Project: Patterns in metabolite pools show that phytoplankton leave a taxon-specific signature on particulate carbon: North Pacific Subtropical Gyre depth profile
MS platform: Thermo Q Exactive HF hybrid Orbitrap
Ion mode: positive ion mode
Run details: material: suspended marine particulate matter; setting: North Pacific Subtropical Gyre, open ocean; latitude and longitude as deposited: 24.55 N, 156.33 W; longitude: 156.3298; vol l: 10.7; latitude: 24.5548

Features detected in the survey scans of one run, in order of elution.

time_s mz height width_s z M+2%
20 238.130 5.8e4 17 - -
20 219.174 5.6e4 27 - -
20 230.085 6.9e5 14 - -
20 102.055 6.4e5 31 - -
20 170.027 5.3e5 13 - -
20 199.181 2.9e5 29 - -
20 200.038 2.4e5 1 - -
20 159.011 2.3e5 6 - -
20 208.191 2.3e5 19 - -
20 208.040 2.3e5 9 - -
20 194.118 2.0e5 28 - -
20 186.185 2.0e5 29 - -
20 155.107 1.8e5 28 - -
20 198.185 1.8e5 34 - -
20 153.091 1.6e5 28 - -
20 169.122 1.5e5 28 - -
20 160.108 1.5e5 29 - -
20 131.045 1.4e5 29 - -
20 102.075 1.3e5 30 - -
20 339.069 1.2e5 22 - -
20 183.989 1.2e5 15 - -
20 151.098 1.1e5 21 - -
20 163.075 9.6e4 26 - -
20 209.154 8.9e4 27 - -
20 169.086 7.6e4 26 - -
20 183.102 7.6e4 27 - -
20 195.102 7.5e4 27 - -
20 183.138 7.2e4 26 - -
20 155.143 6.8e4 28 - -
20 165.091 6.8e4 30 - -
20 185.117 6.5e4 25 - -
20 211.170 5.9e4 26 - -
20 436.343 5.9e4 19 - -
20 172.170 5.7e4 25 - -
20 151.075 5.6e4 27 - -
20 136.076 5.4e4 28 - -
20 200.147 5.1e4 16 - -
20 100.087 5.5e5 29 - -
20 129.102 2.6e5 29 - -
20 130.061 1.6e5 29 - -
20 196.017 1.3e5 24 - -
20 167.999 8.9e4 22 - -
20 184.108 8.2e4 29 - -
20 204.139 6.7e4 28 - -
20 241.216 5.0e4 28 - -
21 115.087 3.5e5 29 - -
21 211.119 7.2e4 29 - -
21 179.064 6.1e4 25 - -
21 115.123 6.1e4 28 - -
21 142.098 7.6e5 29 1 -
21 113.108 4.8e5 31 - -
21 116.082 2.8e5 29 - -
21 128.082 2.3e5 29 - -
21 130.134 1.3e5 24 - -
21 96.081 1.3e5 29 - -
21 145.035 1.1e5 28 - -
21 146.129 6.8e4 25 - -
21 104.090 5.0e4 28 - -
21 196.048 3.5e5 27 - -
21 109.023 1.9e5 22 - -
21 293.999 9.6e4 17 - -
21 149.056 5.7e4 29 - -
22 127.039 4.8e5 1 - -
22 158.154 4.2e5 25 1 -
22 98.061 2.5e5 30 - -
22 130.086 2.3e5 29 - -
22 144.138 1.1e5 27 - -
22 181.122 9.2e4 26 - -
22 197.154 8.5e4 27 - -
22 155.070 6.8e4 29 - -
22 115.039 6.1e4 6 - -
22 99.014 5.8e4 17 - -
22 138.055 5.0e4 1 - -
22 171.101 9.0e4 3 - -
23 170.093 2.8e5 29 - -
23 135.077 2.3e5 29 - -
23 127.050 2.1e5 30 - -
23 132.113 6.0e4 28 - -
23 131.118 4.9e4 28 - -
23 139.982 8.0e4 29 - -
24 127.039 4.0e5 1 - -
24 111.044 2.5e5 1 - -
24 171.102 7.6e4 3 - -
25 184.540 6.2e4 13 - -
25 174.087 9.8e4 29 - -
25 132.077 7.7e4 29 - -
25 199.133 5.2e4 25 - -
26 196.550 6.2e4 23 - -
26 148.019 7.6e4 3 - -
26 176.014 5.1e4 1 - -
26 143.040 2.9e5 2 - -
26 110.522 2.4e5 8 - -
26 158.003 1.8e5 2 - -
26 120.024 1.4e5 2 - -
26 120.066 8.2e4 29 - -
26 130.008 8.2e4 2 - -
26 213.282 5.8e4 7 - -
26 214.901 5.4e4 12 - -
26 185.103 5.3e4 28 - -
27 90.056 4.5e5 30 1 -
27 143.997 5.3e5 26 - -
27 104.071 3.8e5 30 - -
27 216.096 2.3e5 10 - -
27 217.107 9.1e4 25 - -
27 224.012 8.9e4 17 - -
27 171.102 8.5e4 4 - -
27 101.108 7.6e4 29 - -
27 159.102 6.1e4 10 - -
27 107.071 5.4e5 28 - -
27 231.116 4.8e5 2 - -
27 180.160 2.9e5 2 - -
27 259.148 1.8e5 3 - -
27 151.096 1.4e5 15 - -
27 223.097 6.9e4 26 - -
27 130.069 6.2e4 29 - -
28 131.534 5.1e4 14 - -
28 116.002 1.2e5 24 - -
28 188.564 1.2e5 12 - -
28 102.971 5.5e4 15 - -
28 141.055 5.1e4 17 - -
29 214.115 8.5e4 10 - -
29 136.062 7.4e5 1 - -
29 127.039 7.2e5 1 - -
29 110.060 2.6e5 1 - -
29 111.044 2.2e5 7 - -
29 141.047 2.1e5 2 - -
29 96.045 2.1e5 1 - -
29 195.088 2.0e5 21 - -
29 112.076 1.8e5 30 - -
29 126.055 1.5e5 1 - -
29 129.055 1.2e5 1 - -
29 128.071 1.1e5 30 - -
29 115.039 6.7e4 8 - -
29 149.082 6.4e4 9 - -
29 123.049 6.1e4 18 - -
29 195.138 5.7e4 27 - -
29 138.055 5.3e4 10 - -
29 144.066 5.3e4 17 - -
29 97.515 5.2e4 4 - -
29 188.062 5.9e5 19 - -
29 167.549 6.5e4 22 - -
30 180.045 6.3e4 23 - -
30 90.526 3.6e5 25 - -
30 102.536 2.3e5 20 - -
30 99.532 8.1e4 25 - -
30 111.040 4.2e5 22 - -
30 211.003 8.9e4 15 - -
30 171.102 7.6e4 1 - -
31 125.986 5.9e5 27 - -
31 195.123 1.7e5 23 - -
31 176.554 1.3e5 27 - -
31 278.027 1.2e5 27 - -
31 148.061 7.8e4 29 - -
31 104.031 7.0e4 24 - -
31 185.024 5.8e4 6 - -
31 181.988 1.5e5 18 - -
31 92.035 9.6e4 30 - -
31 113.024 9.2e4 4 - -
32 214.064 7.7e4 3 - -
32 124.041 2.6e5 1 - -
32 94.546 1.7e5 1 - -
33 115.095 8.9e4 23 - -
34 119.045 5.8e4 29 - -
34 354.089 7.5e4 2 - -
34 182.033 4.3e5 2 - -
34 161.014 1.1e5 1 - -
35 195.025 7.5e5 2 - -
35 150.028 6.6e5 1 - -
35 194.041 5.6e5 2 - -
35 141.007 3.8e5 2 - -
35 159.017 2.8e5 2 - -
35 185.041 3.0e5 1 - -
35 191.489 7.1e5 2 - -
35 268.993 7.0e5 1 - -
35 340.945 5.8e5 3 - -
35 280.976 4.9e5 1 - -
35 261.462 4.7e5 2 - -
35 556.349 3.2e5 1 - -
36 231.517 7.5e5 2 - -
36 339.946 6.2e5 2 - -
36 280.994 4.7e5 1 - -
36 179.054 4.6e5 2 - -
36 330.941 4.5e5 2 - -
36 286.967 4.1e5 2 - -
36 273.962 7.6e5 2 - -
36 263.050 7.4e5 2 - -
36 484.374 7.1e5 2 2 -
36 291.486 6.9e5 2 - -
36 213.001 6.9e5 2 - -
36 303.970 6.8e5 3 - -
36 396.420 6.6e5 1 - -
36 333.430 6.3e5 2 - -
36 292.484 6.1e5 2 - -
36 207.485 5.9e5 2 - -
36 184.033 5.7e5 3 - -
36 211.479 5.5e5 3 - -
36 300.643 5.4e5 2 3 -
36 103.549 5.0e5 2 - -
36 256.007 4.7e5 2 - -
36 360.442 4.7e5 2 - -
36 395.920 4.2e5 1 - -
36 469.887 4.2e5 2 - -
36 121.993 3.4e5 2 - -
36 262.997 7.6e5 2 - -
36 292.959 7.6e5 2 - -
36 176.554 7.3e5 3 - -
36 196.039 7.3e5 3 - -
36 134.082 7.1e5 3 - -
36 437.404 7.0e5 2 - -
36 111.533 7.0e5 2 - -
36 408.920 6.8e5 3 - -
36 112.987 6.7e5 2 - -
36 339.928 6.6e5 2 - -
36 382.934 6.5e5 2 - -
36 292.625 6.4e5 2 - -
36 222.728 6.4e5 2 - -
36 197.507 6.4e5 2 - -
36 242.978 6.3e5 2 - -
36 386.923 6.3e5 2 - -
36 260.555 6.3e5 3 - -
36 356.922 6.3e5 2 - -
36 169.564 6.2e5 3 - -
36 176.027 6.1e5 3 - -
36 438.403 6.0e5 2 - -
36 255.009 5.9e5 3 - -
36 143.011 5.8e5 2 - -
36 528.355 5.6e5 3 - -
36 360.410 5.4e5 2 - -
36 216.972 5.3e5 2 - -
36 417.888 5.2e5 2 - -
36 327.945 5.1e5 3 - -
36 341.419 5.1e5 2 - -
36 184.512 5.1e5 2 - -
36 445.893 5.0e5 2 - -
36 390.910 5.0e5 2 - -
36 366.926 4.9e5 3 - -
36 265.967 4.9e5 3 - -
36 287.299 4.8e5 2 - -
36 285.445 4.7e5 2 - -
36 284.004 4.7e5 3 - -
36 247.956 4.6e5 2 - -
36 409.920 4.1e5 2 - -
36 296.461 4.0e5 3 - -
36 483.375 3.9e5 2 - -
36 276.440 3.8e5 3 - -
36 282.956 3.7e5 2 - -
36 120.976 3.7e5 2 - -
36 503.871 7.5e5 2 2 -
36 91.028 7.4e5 2 - -
36 191.521 7.4e5 2 - -
36 160.516 7.3e5 3 - -
36 202.474 7.2e5 2 - -
36 103.032 6.6e5 2 - -
36 240.042 6.6e5 3 - -
36 95.543 6.5e5 2 - -
36 491.363 6.1e5 2 2 -
36 164.518 6.1e5 2 - -
36 279.960 6.0e5 2 - -
36 164.492 6.0e5 2 - -
36 173.023 5.8e5 3 - -
36 195.959 5.7e5 2 - -
36 365.909 5.7e5 1 - -
36 198.005 5.6e5 3 - -
36 359.411 5.4e5 3 2 -
36 219.468 5.3e5 2 - -
36 307.458 5.2e5 2 - -
36 365.927 5.0e5 2 - -
36 213.982 4.7e5 3 - -
36 303.076 4.5e5 2 - -
36 231.993 4.5e5 3 - -
36 185.974 4.3e5 2 - -
36 185.498 4.2e5 3 - -
36 137.038 4.1e5 3 - -
36 115.059 4.1e5 2 - -
36 160.498 4.0e5 2 - -
36 246.491 3.8e5 4 - -
36 291.943 3.7e5 2 - -
36 255.509 3.7e5 2 - -
36 424.897 3.5e5 2 - -
37 413.899 7.0e5 2 - -
37 368.398 6.8e5 2 - -
37 171.508 6.5e5 2 - -
37 364.118 5.7e5 3 - -
37 300.441 5.4e5 2 - -
37 452.893 5.3e5 1 - -
37 314.946 4.7e5 2 - -
37 319.447 6.4e5 2 - -
37 226.475 6.2e5 2 - -
37 238.965 5.9e5 2 - -
37 178.996 5.5e5 2 - -
37 350.913 5.2e5 2 - -
37 320.920 5.2e5 1 - -
37 394.411 5.0e5 2 - -
37 235.995 4.8e5 2 - -
37 372.425 4.6e5 2 - -
37 322.934 4.4e5 3 - -
37 453.381 4.3e5 2 - -
37 298.933 4.1e5 1 - -
37 246.989 3.9e5 3 - -
37 251.471 3.7e5 2 - -
37 263.996 3.4e5 1 - -
37 253.979 5.6e5 3 - -
38 510.859 6.2e5 2 - -
38 384.917 4.7e5 1 - -
38 367.906 7.0e5 1 - -
38 392.919 4.7e5 1 - -
38 270.985 3.3e5 1 - -
38 251.940 3.1e5 2 - -
43 434.691 7.5e5 1 - -
43 292.785 7.4e5 1 - -
43 488.656 7.0e5 1 - -
43 376.732 6.9e5 1 - -
43 490.653 6.8e5 1 - -
43 428.700 6.0e5 1 - -
43 350.744 5.5e5 1 - -
43 294.782 5.3e5 1 - -
43 352.741 5.1e5 1 - -
43 215.897 5.1e5 1 - -
43 492.650 5.0e5 1 - -
43 275.853 5.0e5 1 - -
43 217.894 4.5e5 1 - -
43 290.788 4.4e5 1 - -
43 234.826 4.2e5 1 - -
43 478.687 3.9e5 1 - -
43 476.690 3.8e5 1 - -
43 273.856 3.6e5 1 - -
43 388.712 3.4e5 1 - -
43 348.747 2.9e5 1 - -
43 277.850 2.8e5 1 - -
43 328.756 2.6e5 1 - -
43 498.685 7.6e5 1 - -
43 314.840 7.0e5 2 - -
43 222.868 6.9e5 2 - -
43 438.729 6.8e5 1 - -
43 440.786 6.6e5 1 - -
43 500.682 6.5e5 1 - -
43 184.900 6.3e5 2 - -
43 430.757 6.3e5 1 - -
43 486.719 5.7e5 1 - -
43 200.877 5.6e5 4 - -
43 426.763 5.1e5 1 - -
43 98.919 4.9e5 2 - -
43 186.897 4.8e5 2 - -
43 386.761 4.6e5 1 - -
43 225.926 4.5e5 1 - -
43 246.852 4.3e5 1 - -
43 142.901 4.2e5 1 - -
43 244.958 4.1e5 1 - -
43 246.955 4.0e5 1 - -
43 282.824 3.9e5 1 - -
43 340.782 3.9e5 1 - -
43 124.898 3.9e5 1 - -
43 126.896 3.8e5 1 - -
43 169.965 3.7e5 4 - -
43 502.679 3.7e5 1 - -
43 280.827 3.6e5 1 - -
43 271.919 3.6e5 2 - -
43 202.874 3.3e5 4 - -
43 318.792 3.2e5 1 - -
43 358.836 3.2e5 1 - -
43 273.916 3.1e5 1 - -
43 285.882 3.0e5 1 - -
43 227.923 2.9e5 1 - -
43 290.848 2.8e5 1 - -
43 185.942 2.5e5 3 - -
43 183.034 2.4e5 1 - -
44 462.781 7.5e5 1 - -
44 382.827 7.4e5 1 - -
44 516.745 6.7e5 1 - -
44 574.764 6.6e5 2 - -
44 281.948 6.5e5 4 - -
44 274.126 6.5e5 2 - -
44 520.740 6.4e5 2 - -
44 328.821 6.4e5 2 - -
44 326.824 6.3e5 3 - -
44 277.090 6.1e5 3 - -
44 450.815 5.6e5 2 - -
44 365.106 5.5e5 3 - -
44 530.769 5.5e5 2 - -
44 392.856 5.3e5 2 - -
44 572.767 5.3e5 2 - -
44 270.862 5.1e5 3 - -
44 283.945 5.1e5 3 - -
44 324.869 5.0e5 2 - -
44 224.865 4.8e5 2 - -
44 278.876 4.8e5 2 - -
44 576.761 4.7e5 2 - -
44 632.723 4.6e5 2 - -
44 298.880 4.4e5 3 - -
44 394.811 4.2e5 2 - -
44 187.040 4.2e5 2 - -
44 368.865 4.1e5 2 - -
44 300.877 3.8e5 4 - -
44 280.092 2.6e5 2 - -
44 241.904 2.0e5 1 - -
44 192.024 1.8e5 1 - -
44 336.852 7.5e5 3 - -
44 596.759 7.0e5 2 - -
44 242.926 6.3e5 1 - -
44 594.762 5.1e5 2 - -
